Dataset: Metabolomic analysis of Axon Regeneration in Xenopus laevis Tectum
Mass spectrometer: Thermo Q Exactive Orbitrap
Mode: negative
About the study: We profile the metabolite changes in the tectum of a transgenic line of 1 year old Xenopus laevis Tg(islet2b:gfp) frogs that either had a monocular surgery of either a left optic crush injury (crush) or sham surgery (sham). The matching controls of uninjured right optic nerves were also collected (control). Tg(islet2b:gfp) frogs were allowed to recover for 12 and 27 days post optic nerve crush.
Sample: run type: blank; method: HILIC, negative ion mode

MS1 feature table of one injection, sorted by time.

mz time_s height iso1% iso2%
68.9944 849 1.7e3 - -
231.9211 849 1.7e3 - -
114.9888 849 1.7e3 - -
233.9182 849 1.7e3 - -
224.0772 849 1.7e3 - -
245.9474 849 1.7e3 - -
129.0183 849 1.6e3 - -
217.8599 849 1.6e3 - -
116.9714 849 1.6e3 - -
265.1483 849 1.5e3 - -
126.9794 849 1.5e3 - -
142.8957 849 1.4e3 - -
203.9468 849 1.3e3 - -
135.0749 849 1.3e3 - -
445.6758 849 1.3e3 - -
208.9343 849 1.3e3 - -
260.8164 849 1.2e3 - -
342.6809 849 9.2e2 - -
251.1152 849 6.3e2 - -
148.9513 849 5.3e2 - -
171.8704 851 2.3e3 - -
96.9589 851 1.6e3 - -
248.2504 851 3.4e2 - -
191.8579 854 6.2e2 - -
466.9392 854 5.5e2 - -
136.8908 857 1.2e4 - -
172.0918 857 1.9e3 - -
87.7184 857 7.3e2 - -
87.7173 857 6.5e2 - -
236.0806 857 4.9e2 - -
102.9556 859 9.3e3 - -
166.8342 859 4.0e3 - -
165.9850 859 1.3e3 - -
329.1531 859 1.2e3 - -
244.0958 859 8.3e2 - -
220.8709 859 7.2e2 - -
155.9104 859 7.1e2 - -
212.8391 859 5.6e2 - -
87.7191 861 6.6e2 - -
87.7233 862 1.4e3 - -
